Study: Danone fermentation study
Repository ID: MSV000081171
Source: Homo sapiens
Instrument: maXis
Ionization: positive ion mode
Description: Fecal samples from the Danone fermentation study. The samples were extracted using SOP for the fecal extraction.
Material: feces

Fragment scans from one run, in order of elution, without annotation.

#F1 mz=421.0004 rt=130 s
- 420.9998 / 100
- 419.0042 / 96
- 238.9821 / 13
- 221.0193 / 11
- 240.9798 / 9
- 163.0159 / 8
- 283.1266 / 7
- 229.0050 / 6
- 164.0696 / 5
- 201.0057 / 5
- 167.0757 / 5
- 418.8914 / 5
- 240.0571 / 4
- 326.9854 / 4

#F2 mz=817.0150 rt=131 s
- 419.0034 / 100
- 421.0005 / 97
- 422.9987 / 24
- 420.0069 / 20
- 422.0063 / 13
- 221.0168 / 12
- 417.9920 / 9
- 238.9853 / 8
- 416.9938 / 6
- 240.9807 / 5
- 417.4947 / 5
- 418.9377 / 4
- 415.9930 / 4
- 424.0038 / 4

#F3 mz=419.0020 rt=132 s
- 419.0026 / 100
- 238.9826 / 16
- 200.9850 / 13
- 221.0180 / 13
- 163.0152 / 12
- 85.0273 / 10
- 227.9874 / 9
- 165.0116 / 9
- 202.9856 / 7
- 308.9964 / 7
- 182.9943 / 7
- 317.9977 / 7
- 145.0045 / 6
- 219.0146 / 6

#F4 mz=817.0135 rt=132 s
- 419.0027 / 100
- 420.9997 / 86
- 422.9946 / 16
- 420.0049 / 11
- 416.9977 / 8
- 238.9813 / 8
- 221.0184 / 7
- 417.9926 / 6
- 422.0053 / 6
- 417.4937 / 5
- 240.9782 / 3
- 424.0031 / 3
- 418.4957 / 3
- 163.0142 / 2

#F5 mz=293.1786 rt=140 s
- 293.1819 / 100
- 255.1103 / 13
- 267.0563 / 13
- 131.1271 / 13
- 214.0851 / 12
- 237.0453 / 12
- 244.1640 / 10
- 121.0900 / 9
- 163.0766 / 9
- 285.0624 / 9
- 259.0550 / 8
- 132.0562 / 8
- 209.1113 / 8
- 122.8903 / 8

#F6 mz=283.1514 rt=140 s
- 283.1509 / 100
- 265.1390 / 8
- 105.8875 / 6
- 274.1933 / 6
- 188.0889 / 6
- 110.0516 / 5
- 163.1069 / 5
- 265.0130 / 5
- 271.0573 / 5
- 204.0548 / 5
- 245.7695 / 5
- 263.0998 / 5
- 129.0524 / 5
- 260.1572 / 5

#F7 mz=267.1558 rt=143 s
- 267.1562 / 100
- 197.1280 / 6
- 225.0300 / 6
- 245.0806 / 6
- 209.1177 / 5
- 220.1747 / 5
- 116.9611 / 5
- 233.1099 / 5
- 84.9616 / 4
- 217.0856 / 4
- 256.0988 / 4
- 165.0673 / 4
- 230.0286 / 4
- 251.1118 / 4

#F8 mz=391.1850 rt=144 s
- 391.1869 / 100
- 389.2223 / 17
- 197.0886 / 16
- 245.1277 / 14
- 273.1182 / 14
- 374.1865 / 13
- 201.0798 / 12
- 274.1332 / 11
- 200.0621 / 10
- 380.1017 / 10
- 161.0723 / 10
- 254.1613 / 10
- 227.0849 / 10
- 273.1458 / 10

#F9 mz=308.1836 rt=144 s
- 308.1877 / 100
- 197.1293 / 17
- 232.0842 / 15
- 87.0815 / 11
- 114.1096 / 11
- 136.1149 / 9
- 292.2961 / 9
- 200.0692 / 9
- 306.3242 / 9
- 161.0603 / 9
- 215.0241 / 9
- 278.1122 / 8
- 285.0511 / 8
- 297.1036 / 8

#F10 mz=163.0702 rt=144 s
- 105.0323 / 100
- 151.0706 / 60
- 139.0532 / 42
- 133.0625 / 38
- 93.0728 / 37
- 99.9932 / 32
- 131.0603 / 31
- 102.9696 / 29
- 139.9830 / 29
- 130.0477 / 28
- 140.0704 / 28
- 131.9761 / 26
- 139.0787 / 25
- 113.9639 / 23

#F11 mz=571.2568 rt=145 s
- 263.1467 / 100
- 181.1227 / 59
- 227.1265 / 52
- 245.1376 / 44
- 337.1039 / 30
- 209.1124 / 25
- 191.1073 / 24
- 264.1548 / 20
- 283.1480 / 19
- 185.1158 / 17
- 163.1113 / 17
- 210.1186 / 13
- 569.1893 / 13
- 365.1306 / 13

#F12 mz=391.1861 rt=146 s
- 391.1862 / 100
- 123.0389 / 17
- 273.1274 / 16
- 191.0673 / 16
- 389.1459 / 13
- 255.1174 / 12
- 251.9325 / 10
- 122.0612 / 10
- 187.0419 / 10
- 389.2551 / 10
- 185.0841 / 9
- 140.0427 / 9
- 155.0825 / 9
- 176.0627 / 9

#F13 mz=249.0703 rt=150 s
- 249.0720 / 100
- 159.0800 / 15
- 181.0884 / 11
- 213.0748 / 10
- 169.0747 / 10
- 231.0699 / 10
- 165.0421 / 10
- 176.0976 / 10
- 202.1454 / 10
- 221.0304 / 9
- 221.0866 / 9
- 187.0739 / 9
- 201.0558 / 9
- 233.0913 / 9

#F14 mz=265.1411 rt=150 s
- 265.1388 / 100
- 207.0982 / 75
- 149.0601 / 11
- 215.0232 / 9
- 204.0540 / 8
- 187.1532 / 7
- 252.0385 / 7
- 206.0513 / 7
- 240.1194 / 7
- 242.9705 / 6
- 248.1297 / 6
- 141.0526 / 6
- 243.0562 / 6
- 139.0026 / 6

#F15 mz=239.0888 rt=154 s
- 239.0886 / 100
- 221.0986 / 18
- 97.0606 / 12
- 174.0727 / 11
- 110.0885 / 9
- 152.1062 / 9
- 169.0592 / 9
- 174.0397 / 9
- 114.0993 / 8
- 167.1173 / 8
- 145.0637 / 7
- 165.0839 / 7
- 205.1255 / 7
- 224.0399 / 7

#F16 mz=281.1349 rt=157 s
- 281.1347 / 100
- 165.0877 / 16
- 251.1310 / 12
- 263.1006 / 9
- 199.0426 / 7
- 223.1883 / 7
- 121.0350 / 7
- 169.1165 / 7
- 208.7943 / 7
- 203.0213 / 6
- 235.0831 / 6
- 139.0348 / 6
- 233.0795 / 6
- 233.1182 / 6

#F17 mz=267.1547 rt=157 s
- 267.1541 / 100
- 233.2263 / 7
- 249.1128 / 7
- 193.0852 / 6
- 220.1357 / 5
- 125.0991 / 5
- 123.0930 / 5
- 133.1039 / 5
- 222.9975 / 4
- 205.0716 / 4
- 110.0805 / 4
- 210.0482 / 4
- 249.1607 / 4
- 133.9898 / 4

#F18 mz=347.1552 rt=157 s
- 347.1578 / 100
- 153.0518 / 22
- 345.1433 / 17
- 223.1021 / 11
- 345.1801 / 11
- 207.0533 / 11
- 155.0703 / 10
- 240.1065 / 9
- 261.0742 / 9
- 148.0683 / 9
- 239.0847 / 9
- 329.1392 / 9
- 185.1320 / 9
- 301.1443 / 9

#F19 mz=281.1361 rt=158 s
- 281.1339 / 100
- 215.0231 / 10
- 133.0692 / 7
- 139.0330 / 6
- 150.1353 / 5
- 111.0785 / 4
- 137.0199 / 4
- 177.1164 / 4
- 221.1261 / 4
- 189.1616 / 4
- 239.0661 / 4
- 217.1012 / 4
- 246.0463 / 4
- 212.0605 / 4

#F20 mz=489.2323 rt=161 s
- 489.2366 / 100
- 255.1057 / 14
- 315.1214 / 13
- 233.0803 / 12
- 223.0782 / 10
- 487.2113 / 9
- 471.2280 / 8
- 472.2122 / 7
- 331.1347 / 6
- 130.1121 / 6
- 487.3028 / 6
- 369.1232 / 6
- 172.1160 / 6
- 297.1111 / 6

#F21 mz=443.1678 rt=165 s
- 443.1725 / 100
- 441.2106 / 23
- 425.1707 / 14
- 397.2195 / 10
- 167.0734 / 9
- 338.1352 / 8
- 223.0989 / 8
- 163.0757 / 8
- 293.1370 / 8
- 169.0920 / 7
- 215.1492 / 7
- 176.9642 / 7
- 426.1976 / 7
- 117.0885 / 7

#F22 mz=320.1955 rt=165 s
- 320.1986 / 100
- 195.1130 / 77
- 160.0759 / 16
- 119.0766 / 15
- 166.0839 / 15
- 150.0909 / 13
- 177.1008 / 13
- 251.1228 / 13
- 308.0713 / 12
- 170.1190 / 11
- 300.1044 / 11
- 210.1068 / 11
- 83.0513 / 10
- 134.0949 / 10

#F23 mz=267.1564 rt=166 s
- 267.1563 / 100
- 249.1116 / 13
- 250.1127 / 3
- 249.1440 / 1
- 157.0677 / 1
- 216.0806 / 1
- 231.1021 / 1
- 133.0995 / 1
- 265.1411 / 1
- 187.0730 / 1
- 159.0817 / 1
- 191.0674 / 1
- 208.0965 / 1
- 111.0679 / 1

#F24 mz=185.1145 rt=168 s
- 185.1128 / 100
- 117.9808 / 17
- 161.9695 / 16
- 118.9726 / 13
- 162.0036 / 12
- 181.9509 / 10
- 163.1137 / 10
- 169.0830 / 9
- 81.0340 / 9
- 99.0803 / 9
- 182.0188 / 8
- 107.0853 / 8
- 113.0983 / 8
- 167.1507 / 8

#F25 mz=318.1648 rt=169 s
- 318.1659 / 100
- 150.0636 / 23
- 149.0598 / 18
- 226.1046 / 6
- 161.0590 / 6
- 300.1228 / 5
- 94.0754 / 5
- 133.0660 / 5
- 151.0625 / 5
- 313.0949 / 4
- 165.1288 / 4
- 168.1014 / 4
- 196.9739 / 4
- 258.0099 / 4

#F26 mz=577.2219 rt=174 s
- 577.2265 / 100
- 403.0984 / 62
- 337.1052 / 57
- 267.1570 / 42
- 265.1428 / 24
- 575.2143 / 19
- 574.2173 / 18
- 405.0653 / 15
- 404.1012 / 13
- 86.0963 / 13
- 343.1587 / 11
- 365.1292 / 11
- 233.1095 / 11
- 307.1488 / 10

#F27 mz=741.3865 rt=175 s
- 741.3871 / 100
- 426.2209 / 11
- 203.0698 / 9
- 475.1254 / 8
- 738.4590 / 8
- 337.0817 / 7
- 421.1084 / 6
- 425.2159 / 6
- 668.6719 / 6
- 188.0734 / 6
- 375.1889 / 6
- 667.2442 / 6
- 347.1324 / 5
- 175.1148 / 5

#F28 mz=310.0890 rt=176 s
- 167.0694 / 100
- 242.0621 / 69
- 260.0426 / 69
- 197.1004 / 58
- 253.0879 / 58
- 308.1566 / 57
- 153.0431 / 55
- 159.0765 / 54
- 85.0285 / 52
- 233.1236 / 52
- 239.0928 / 52
- 163.0798 / 51
- 177.0116 / 49
- 121.1027 / 48

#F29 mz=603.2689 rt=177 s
- 415.1645 / 100
- 263.0798 / 33
- 245.0709 / 19
- 416.1660 / 18
- 227.0574 / 15
- 209.0479 / 6
- 246.0712 / 5
- 433.1773 / 4
- 228.0619 / 3
- 281.0887 / 3
- 264.0897 / 3
- 417.1661 / 3
- 181.0511 / 2
- 435.2024 / 1

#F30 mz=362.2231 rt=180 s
- 133.0852 / 100
- 89.0591 / 64
- 177.1116 / 44
- 155.0990 / 28
- 163.0750 / 25
- 102.0669 / 19
- 124.0796 / 14
- 80.0541 / 13
- 164.1050 / 10
- 199.1243 / 10
- 146.0936 / 8
- 164.0749 / 8
- 105.0311 / 8
- 362.2186 / 8

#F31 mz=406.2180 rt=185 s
- 406.2146 / 100
- 89.0616 / 16
- 403.7096 / 10
- 166.0909 / 8
- 395.2309 / 7
- 133.0841 / 6
- 254.1394 / 6
- 247.0329 / 6
- 395.7253 / 5
- 404.2112 / 5
- 216.1565 / 5
- 404.2428 / 5
- 278.0343 / 5
- 373.2201 / 5

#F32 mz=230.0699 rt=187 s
- 230.0698 / 100
- 105.0331 / 60
- 215.0215 / 39
- 150.0627 / 25
- 149.0596 / 24
- 197.0120 / 23
- 179.0009 / 14
- 106.0370 / 8
- 181.0362 / 8
- 225.0632 / 6
- 160.9892 / 6
- 207.0525 / 5
- 163.0273 / 5
- 216.0261 / 5

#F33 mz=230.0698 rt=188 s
- 230.0709 / 100
- 105.0333 / 67
- 215.0235 / 34
- 197.0117 / 32
- 149.0589 / 26
- 150.0630 / 25
- 179.0004 / 14
- 106.0366 / 8
- 225.0634 / 7
- 181.0379 / 6
- 163.0272 / 6
- 207.0514 / 6
- 160.9897 / 6
- 212.0993 / 5

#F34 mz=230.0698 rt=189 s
- 230.0699 / 100
- 105.0330 / 65
- 150.0621 / 46
- 215.0228 / 36
- 149.0584 / 27
- 197.0121 / 24
- 179.0007 / 12
- 212.0978 / 11
- 181.0385 / 10
- 163.0259 / 10
- 207.0540 / 6
- 106.0382 / 6
- 160.9933 / 4
- 77.0394 / 3

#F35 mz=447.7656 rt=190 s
- 133.0857 / 100
- 235.0829 / 72
- 233.0754 / 68
- 89.0594 / 66
- 210.1136 / 50
- 439.2565 / 41
- 177.1119 / 35
- 188.1007 / 28
- 234.0786 / 27
- 144.0746 / 24
- 254.1403 / 24
- 221.1432 / 18
- 232.1277 / 16
- 168.1072 / 13

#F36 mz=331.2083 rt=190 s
- 149.0592 / 100
- 331.2087 / 92
- 150.0612 / 9
- 329.1964 / 6
- 121.0284 / 4
- 297.2066 / 3
- 315.1606 / 3
- 105.0337 / 3
- 181.0488 / 2
- 86.0952 / 2
- 179.1027 / 2
- 291.1457 / 2
- 151.1162 / 2
- 165.0532 / 2

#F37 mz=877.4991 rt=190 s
- 877.4956 / 100
- 873.5381 / 6
- 357.2127 / 4
- 874.5848 / 4
- 313.0964 / 4
- 351.0972 / 4
- 644.3785 / 4
- 863.7347 / 4
- 132.0884 / 3
- 445.7858 / 3
- 228.0141 / 3
- 362.1685 / 3
- 629.2490 / 3
- 715.2119 / 3

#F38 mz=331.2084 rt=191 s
- 331.2085 / 100
- 149.0600 / 92
- 329.1940 / 12
- 255.1102 / 5
- 230.0904 / 4
- 150.0604 / 4
- 301.1137 / 4
- 205.0827 / 4
- 329.1420 / 4
- 105.0343 / 3
- 211.0875 / 3
- 179.0027 / 3
- 97.0656 / 3
- 283.1036 / 2

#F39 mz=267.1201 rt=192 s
- 267.1212 / 100
- 149.0609 / 11
- 152.0768 / 10
- 246.1799 / 8
- 249.1184 / 7
- 167.1301 / 7
- 174.9955 / 7
- 215.1193 / 7
- 193.0899 / 6
- 208.1621 / 6
- 147.0978 / 6
- 149.1062 / 6
- 252.0787 / 6
- 148.9816 / 6

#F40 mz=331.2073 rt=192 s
- 331.2064 / 100
- 149.0594 / 65
- 329.1920 / 12
- 315.1248 / 7
- 255.1113 / 6
- 240.0933 / 4
- 313.1669 / 4
- 295.1852 / 3
- 143.1090 / 3
- 307.1438 / 3
- 310.1200 / 3
- 105.0325 / 3
- 227.1049 / 3
- 282.0753 / 3

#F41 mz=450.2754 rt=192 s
- 133.0857 / 100
- 89.0596 / 60
- 177.1137 / 45
- 155.0989 / 29
- 199.1266 / 26
- 221.1396 / 25
- 233.0766 / 15
- 164.1064 / 14
- 102.0665 / 11
- 439.2499 / 11
- 151.0369 / 9
- 234.0817 / 8
- 448.2275 / 8
- 229.0761 / 8

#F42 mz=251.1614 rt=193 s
- 251.1613 / 100
- 227.1266 / 3
- 191.0756 / 3
- 232.1006 / 3
- 149.0599 / 2
- 196.0552 / 2
- 193.1167 / 2
- 249.1505 / 2
- 205.1292 / 2
- 235.0987 / 2
- 162.1373 / 2
- 178.0836 / 1
- 183.0646 / 1
- 194.1230 / 1

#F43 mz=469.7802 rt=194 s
- 461.2629 / 100
- 468.2538 / 92
- 133.0850 / 87
- 261.1118 / 76
- 177.1112 / 71
- 143.1020 / 64
- 89.0598 / 60
- 188.1042 / 60
- 461.7732 / 60
- 144.0789 / 57
- 254.1402 / 57
- 131.0699 / 55
- 219.1243 / 55
- 232.1354 / 54

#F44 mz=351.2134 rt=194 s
- 351.2112 / 100
- 293.1300 / 17
- 149.0973 / 14
- 253.1267 / 13
- 167.0684 / 13
- 317.2203 / 11
- 315.1655 / 11
- 332.1769 / 10
- 349.1572 / 10
- 209.1297 / 9
- 239.1698 / 9
- 243.1235 / 9
- 349.2084 / 9
- 196.0694 / 9

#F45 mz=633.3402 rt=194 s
- 633.3436 / 100
- 622.3500 / 50
- 343.1609 / 23
- 344.1697 / 20
- 630.3361 / 20
- 631.3340 / 14
- 87.0461 / 14
- 305.1522 / 11
- 622.8533 / 11
- 323.2037 / 11
- 358.1413 / 9
- 425.2266 / 9
- 287.1435 / 9
- 113.0608 / 9

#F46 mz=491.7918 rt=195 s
- 483.2789 / 100
- 89.0609 / 99
- 133.0844 / 85
- 177.1127 / 77
- 483.7847 / 58
- 144.0780 / 49
- 188.1053 / 40
- 233.0796 / 36
- 276.1565 / 36
- 210.1218 / 34
- 480.7884 / 30
- 281.1813 / 22
- 313.1073 / 19
- 481.2917 / 19

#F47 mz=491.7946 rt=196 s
- 177.1139 / 100
- 298.6775 / 83
- 483.2731 / 81
- 233.0673 / 79
- 166.0913 / 74
- 188.0995 / 58
- 472.2977 / 58
- 254.1503 / 57
- 461.2642 / 52
- 105.0312 / 48
- 210.1305 / 47
- 243.1591 / 47
- 489.1780 / 46
- 89.0588 / 44

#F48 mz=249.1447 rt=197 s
- 249.1449 / 100
- 129.0513 / 12
- 228.0623 / 9
- 227.1259 / 9
- 149.0726 / 8
- 83.0522 / 7
- 189.1231 / 7
- 161.0957 / 6
- 166.0790 / 5
- 188.0732 / 5
- 99.0427 / 5
- 149.1359 / 5
- 163.0365 / 5
- 205.1703 / 4

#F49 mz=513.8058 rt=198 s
- 513.8018 / 100
- 505.2932 / 88
- 89.0608 / 82
- 177.1132 / 76
- 133.0842 / 70
- 210.1202 / 64
- 166.0905 / 58
- 505.7933 / 49
- 298.1698 / 46
- 502.8149 / 44
- 211.1697 / 42
- 254.1417 / 39
- 87.0442 / 37
- 221.1315 / 35

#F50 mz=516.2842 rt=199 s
- 516.2852 / 100
- 211.1694 / 87
- 133.0878 / 27
- 505.7882 / 26
- 177.1127 / 26
- 514.3046 / 25
- 193.1620 / 23
- 513.2751 / 22
- 89.0584 / 15
- 286.1369 / 14
- 514.2501 / 13
- 109.0992 / 12
- 173.0834 / 12
- 199.1233 / 11

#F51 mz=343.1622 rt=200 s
- 163.0748 / 100
- 343.1649 / 73
- 105.0323 / 40
- 164.0788 / 13
- 341.2336 / 9
- 96.0539 / 6
- 89.0610 / 5
- 112.1041 / 5
- 198.1571 / 5
- 230.0716 / 5
- 79.0542 / 5
- 124.0744 / 5
- 209.1570 / 5
- 109.0727 / 5

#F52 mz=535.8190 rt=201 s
- 89.0588 / 100
- 133.0839 / 68
- 524.8322 / 49
- 527.2986 / 48
- 221.1389 / 45
- 534.2820 / 36
- 535.8206 / 36
- 232.1280 / 33
- 527.7997 / 28
- 205.0518 / 25
- 177.1098 / 23
- 346.1279 / 23
- 166.0955 / 23
- 188.0974 / 23

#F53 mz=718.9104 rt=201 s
- 89.0597 / 100
- 181.0489 / 71
- 707.9250 / 47
- 710.3884 / 35
- 133.0878 / 33
- 177.1108 / 30
- 331.1645 / 24
- 715.6746 / 24
- 716.4354 / 23
- 685.2382 / 22
- 261.1275 / 20
- 547.2757 / 20
- 137.0588 / 20
- 346.1695 / 20

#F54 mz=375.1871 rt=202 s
- 375.1884 / 100
- 149.0589 / 18
- 204.0621 / 12
- 373.2559 / 12
- 373.2236 / 10
- 230.0712 / 10
- 187.1513 / 9
- 233.1034 / 9
- 197.0563 / 8
- 257.1341 / 8
- 373.1750 / 8
- 149.1064 / 8
- 271.0984 / 8
- 373.0888 / 8

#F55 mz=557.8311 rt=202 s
- 133.0856 / 100
- 549.3134 / 96
- 557.8291 / 80
- 254.1412 / 68
- 89.0605 / 56
- 549.8171 / 52
- 177.1122 / 37
- 232.1290 / 34
- 295.1591 / 28
- 547.3440 / 27
- 277.0908 / 24
- 210.1167 / 24
- 188.1063 / 21
- 144.0768 / 20

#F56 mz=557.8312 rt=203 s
- 89.0583 / 100
- 549.3236 / 85
- 177.1108 / 84
- 133.0905 / 63
- 549.8152 / 60
- 337.1029 / 45
- 136.0745 / 43
- 276.1558 / 39
- 555.2437 / 38
- 317.7049 / 36
- 166.0953 / 35
- 522.1879 / 35
- 295.1543 / 31
- 113.0614 / 29

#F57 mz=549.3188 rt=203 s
- 337.1045 / 100
- 338.1006 / 20
- 233.0746 / 18
- 177.1082 / 13
- 133.0850 / 10
- 221.1377 / 8
- 526.9944 / 7
- 546.8376 / 5
- 210.1196 / 5
- 155.1007 / 4
- 89.0604 / 4
- 395.2414 / 4
- 484.2361 / 4
- 166.0928 / 4

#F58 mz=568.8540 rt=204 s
- 133.0851 / 100
- 89.0589 / 75
- 177.1129 / 52
- 166.0922 / 35
- 243.1485 / 33
- 124.0790 / 28
- 221.1357 / 26
- 134.0896 / 25
- 188.1015 / 21
- 265.1630 / 21
- 254.1402 / 16
- 232.1333 / 14
- 286.2221 / 14
- 309.1949 / 13

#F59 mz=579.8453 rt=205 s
- 133.0857 / 100
- 89.0590 / 44
- 571.3326 / 42
- 337.1008 / 40
- 177.1106 / 38
- 254.1447 / 30
- 182.0544 / 26
- 178.1166 / 24
- 87.0450 / 22
- 569.3893 / 22
- 209.0420 / 20
- 340.2414 / 20
- 366.1502 / 20
- 365.1224 / 19

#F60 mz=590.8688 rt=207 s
- 343.1635 / 100
- 133.0868 / 31
- 344.1704 / 26
- 89.0579 / 17
- 468.2439 / 16
- 177.1112 / 14
- 345.1772 / 14
- 307.1700 / 11
- 582.3542 / 10
- 589.3120 / 8
- 283.1700 / 7
- 470.2628 / 7
- 589.2665 / 7
- 188.1108 / 7

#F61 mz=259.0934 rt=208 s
- 259.0916 / 100
- 242.1190 / 12
- 178.0523 / 10
- 199.1018 / 8
- 96.0900 / 7
- 154.0649 / 7
- 179.0652 / 7
- 95.0848 / 7
- 133.0929 / 6
- 178.0972 / 6
- 232.1861 / 6
- 146.0748 / 6
- 182.0956 / 6
- 205.1194 / 6

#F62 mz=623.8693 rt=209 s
- 623.8724 / 100
- 593.3268 / 91
- 468.2483 / 76
- 594.3369 / 68
- 343.1660 / 61
- 622.0262 / 60
- 89.0604 / 58
- 133.0831 / 49
- 615.8597 / 36
- 301.1540 / 34
- 469.2576 / 33
- 621.8860 / 31
- 337.1021 / 29
- 177.1114 / 24

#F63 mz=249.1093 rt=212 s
- 249.1116 / 100
- 111.0379 / 7
- 197.0128 / 5
- 149.0970 / 5
- 181.0585 / 5
- 156.9754 / 4
- 161.0901 / 4
- 152.0634 / 4
- 223.0138 / 4
- 115.0751 / 4
- 133.0791 / 4
- 137.1046 / 4
- 157.0973 / 3
- 191.0272 / 3

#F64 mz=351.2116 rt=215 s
- 351.2163 / 100
- 349.1687 / 14
- 349.1970 / 11
- 229.1381 / 6
- 290.2089 / 5
- 238.1030 / 5
- 235.1055 / 4
- 84.9624 / 4
- 335.1746 / 4
- 211.0809 / 4
- 302.1425 / 3
- 324.0275 / 3
- 218.0237 / 3
- 308.2023 / 3

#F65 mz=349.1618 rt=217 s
- 349.1622 / 100
- 341.6775 / 7
- 223.1151 / 7
- 347.1928 / 7
- 151.0799 / 6
- 324.7811 / 6
- 208.1322 / 6
- 275.1770 / 6
- 347.1139 / 6
- 312.2303 / 5
- 125.0605 / 4
- 283.2146 / 4
- 153.1302 / 4
- 166.0794 / 4

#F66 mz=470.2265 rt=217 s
- 345.1453 / 100
- 470.2332 / 26
- 346.1517 / 22
- 468.3127 / 19
- 313.0366 / 10
- 89.0612 / 10
- 234.1597 / 9
- 467.2522 / 9
- 333.1118 / 8
- 468.0607 / 8
- 278.1757 / 8
- 189.0947 / 8
- 191.1038 / 8
- 205.0499 / 8

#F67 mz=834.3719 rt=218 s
- 180.1019 / 100
- 305.1873 / 16
- 530.1901 / 15
- 181.1063 / 8
- 834.3698 / 8
- 531.1990 / 5
- 121.0882 / 2
- 306.1904 / 2
- 315.1216 / 2
- 245.1573 / 2
- 271.0870 / 2
- 105.0690 / 2
- 683.4299 / 2
- 820.2239 / 2

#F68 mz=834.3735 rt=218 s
- 180.1022 / 100
- 305.1856 / 39
- 530.1967 / 28
- 834.3808 / 22
- 181.1043 / 13
- 531.1976 / 9
- 306.1864 / 4
- 405.1052 / 3
- 126.0918 / 3
- 532.1988 / 2
- 800.2671 / 2
- 120.0827 / 2
- 303.1795 / 2
- 429.1508 / 2

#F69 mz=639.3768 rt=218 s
- 593.3336 / 100
- 468.2453 / 80
- 344.1738 / 53
- 639.3820 / 53
- 594.3411 / 50
- 469.2515 / 26
- 343.1690 / 26
- 285.1547 / 17
- 301.1583 / 16
- 329.1494 / 16
- 271.1421 / 10
- 165.0590 / 9
- 211.1300 / 8
- 408.2233 / 8

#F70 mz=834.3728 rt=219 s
- 180.1015 / 100
- 530.1980 / 20
- 305.1843 / 18
- 834.3752 / 13
- 181.1052 / 13
- 531.1965 / 6
- 166.0907 / 3
- 686.6314 / 3
- 598.9721 / 3
- 126.0925 / 3
- 209.1232 / 3
- 331.2052 / 3
- 164.0844 / 3
- 531.1487 / 3

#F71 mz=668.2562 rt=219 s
- 336.1230 / 100
- 668.2640 / 24
- 321.0994 / 23
- 337.1286 / 21
- 320.0920 / 9
- 336.0674 / 6
- 292.0882 / 5
- 469.7095 / 5
- 340.1694 / 5
- 441.1237 / 5
- 322.0994 / 5
- 278.0782 / 4
- 317.1909 / 4
- 338.1303 / 4

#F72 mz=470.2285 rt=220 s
- 345.1445 / 100
- 470.2295 / 40
- 346.1457 / 26
- 468.2658 / 9
- 133.0857 / 6
- 327.1303 / 6
- 213.1054 / 6
- 467.2562 / 5
- 180.1020 / 5
- 296.1109 / 5
- 185.1068 / 4
- 263.1201 / 4
- 261.1087 / 4
- 166.0541 / 3

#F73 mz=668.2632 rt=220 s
- 336.1222 / 100
- 337.1248 / 29
- 668.2563 / 28
- 320.0902 / 20
- 321.0960 / 19
- 292.0950 / 13
- 322.1022 / 8
- 306.0688 / 7
- 126.0905 / 5
- 303.1729 / 5
- 338.1361 / 4
- 181.0492 / 4
- 353.0745 / 4
- 305.1015 / 4

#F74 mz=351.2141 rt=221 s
- 351.2131 / 100
- 349.1967 / 6
- 137.0569 / 3
- 89.0599 / 2
- 277.1080 / 2
- 274.1269 / 2
- 315.1370 / 2
- 333.1978 / 2
- 335.1521 / 2
- 330.0280 / 2
- 265.1029 / 2
- 287.2103 / 2
- 141.1300 / 2
- 179.9976 / 2

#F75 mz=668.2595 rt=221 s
- 336.1216 / 100
- 668.2578 / 23
- 337.1189 / 22
- 321.0969 / 20
- 320.0895 / 16
- 292.0997 / 13
- 336.0859 / 8
- 306.0741 / 7
- 351.2138 / 6
- 168.1068 / 4
- 325.2065 / 4
- 121.0638 / 4
- 351.1392 / 4
- 180.2111 / 3

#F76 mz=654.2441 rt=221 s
- 337.1034 / 100
- 336.1226 / 56
- 654.2430 / 28
- 338.1081 / 25
- 321.0976 / 14
- 320.0953 / 6
- 306.0749 / 5
- 339.1059 / 4
- 322.1023 / 4
- 336.0781 / 4
- 278.0783 / 3
- 652.3160 / 3
- 321.0487 / 3
- 169.0854 / 3

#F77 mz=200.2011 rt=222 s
- 200.2035 / 100
- 188.0787 / 15
- 167.0009 / 12
- 182.1891 / 9
- 168.1466 / 9
- 177.0184 / 8
- 143.0748 / 7
- 98.0567 / 7
- 95.0820 / 6
- 123.0869 / 6
- 186.0722 / 6
- 135.1114 / 6
- 154.0124 / 6
- 85.0259 / 5

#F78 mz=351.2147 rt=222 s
- 351.2122 / 100
- 349.2011 / 17
- 181.0874 / 4
- 279.0649 / 4
- 218.1680 / 4
- 307.7917 / 4
- 233.0751 / 3
- 335.1699 / 3
- 196.1042 / 3
- 334.2211 / 3
- 105.0434 / 3
- 179.1279 / 3
- 121.0631 / 3
- 126.0920 / 3

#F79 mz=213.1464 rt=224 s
- 213.1446 / 100
- 105.0332 / 27
- 150.0627 / 26
- 149.0554 / 12
- 99.0423 / 10
- 162.9816 / 10
- 75.0263 / 10
- 158.0584 / 10
- 166.1190 / 10
- 106.0341 / 10
- 130.0819 / 10
- 123.0380 / 9
- 142.0973 / 9
- 191.0892 / 9

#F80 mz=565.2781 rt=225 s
- 337.1034 / 100
- 338.1106 / 20
- 133.0867 / 13
- 177.1087 / 12
- 251.1621 / 9
- 89.0598 / 7
- 144.0776 / 6
- 339.1083 / 5
- 102.0672 / 5
- 563.3467 / 5
- 166.0874 / 5
- 436.6551 / 4
- 221.1366 / 4
- 249.1465 / 4

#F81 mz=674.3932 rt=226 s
- 674.3920 / 100
- 549.3096 / 21
- 424.2198 / 16
- 257.1281 / 10
- 672.3775 / 9
- 365.1363 / 8
- 550.3030 / 8
- 343.1632 / 7
- 423.2155 / 6
- 291.1711 / 4
- 425.2258 / 4
- 489.2891 / 4
- 337.1064 / 4
- 211.1242 / 3

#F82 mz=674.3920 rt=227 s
- 674.3890 / 100
- 424.2228 / 25
- 549.3162 / 20
- 365.1409 / 12
- 423.2103 / 11
- 550.3061 / 9
- 257.1210 / 9
- 351.1867 / 6
- 422.2087 / 6
- 335.1839 / 5
- 344.1904 / 5
- 425.2246 / 5
- 643.1695 / 5
- 275.1582 / 5

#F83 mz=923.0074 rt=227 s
- 923.0125 / 100
- 789.9891 / 51
- 677.9780 / 38
- 321.9291 / 17
- 565.9619 / 16
- 247.9321 / 15
- 453.9470 / 10
- 433.9430 / 9
- 319.9342 / 8
- 657.9664 / 8
- 678.9782 / 8
- 790.9935 / 6
- 341.9377 / 6
- 175.9878 / 5

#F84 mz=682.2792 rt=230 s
- 336.1238 / 100
- 365.1351 / 63
- 337.1085 / 37
- 682.2828 / 34
- 321.0978 / 15
- 292.1005 / 15
- 338.1014 / 10
- 366.1378 / 10
- 320.0887 / 8
- 306.0734 / 7
- 335.1598 / 5
- 187.1514 / 5
- 322.0942 / 5
- 275.1029 / 5

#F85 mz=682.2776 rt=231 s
- 365.1361 / 100
- 336.1226 / 81
- 337.1039 / 48
- 682.2764 / 26
- 321.1011 / 23
- 366.1354 / 20
- 322.1004 / 15
- 338.1093 / 12
- 292.0956 / 11
- 306.0776 / 10
- 181.0504 / 10
- 203.0986 / 7
- 307.0879 / 7
- 237.1279 / 7

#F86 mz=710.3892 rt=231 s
- 710.3913 / 100
- 585.3032 / 35
- 460.2280 / 29
- 365.1365 / 27
- 293.1280 / 21
- 261.1066 / 20
- 708.3162 / 17
- 337.0897 / 15
- 586.3055 / 15
- 601.5447 / 15
- 199.1222 / 15
- 646.2896 / 15
- 707.3489 / 15
- 366.1401 / 14

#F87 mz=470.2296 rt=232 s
- 261.1082 / 100
- 301.1522 / 44
- 233.0754 / 38
- 234.0796 / 18
- 262.1139 / 15
- 467.2736 / 9
- 231.1048 / 8
- 261.0637 / 8
- 138.0126 / 8
- 467.3573 / 7
- 379.1804 / 6
- 399.3138 / 6
- 180.1064 / 6
- 307.1326 / 6

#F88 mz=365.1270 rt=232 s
- 363.2216 / 100
- 363.1390 / 76
- 172.1147 / 69
- 363.1783 / 69
- 345.2043 / 68
- 275.1781 / 64
- 204.0266 / 63
- 260.0673 / 59
- 197.1020 / 58
- 224.1023 / 56
- 325.1982 / 56
- 297.1842 / 54
- 131.0533 / 53
- 127.0745 / 49

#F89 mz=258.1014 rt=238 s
- 258.1017 / 100
- 215.0221 / 47
- 197.0116 / 29
- 197.0839 / 26
- 163.0741 / 22
- 164.0786 / 18
- 179.0006 / 16
- 105.0334 / 12
- 206.0888 / 10
- 240.1303 / 10
- 117.0906 / 7
- 118.0961 / 7
- 209.0651 / 6
- 145.0683 / 5

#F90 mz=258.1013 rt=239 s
- 258.1025 / 100
- 215.0221 / 56
- 197.0118 / 32
- 105.0327 / 30
- 197.0842 / 30
- 164.0781 / 29
- 163.0763 / 28
- 179.0027 / 20
- 206.0878 / 15
- 209.0650 / 14
- 160.9904 / 13
- 117.0895 / 9
- 240.1376 / 5
- 239.1307 / 5

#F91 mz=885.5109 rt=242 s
- 885.5118 / 100
- 635.3438 / 30
- 760.4294 / 24
- 343.1642 / 24
- 883.4973 / 18
- 636.3492 / 11
- 761.4351 / 9
- 510.2612 / 7
- 508.2478 / 7
- 634.3286 / 6
- 344.1711 / 6
- 617.3392 / 6
- 762.4438 / 5
- 511.2743 / 4
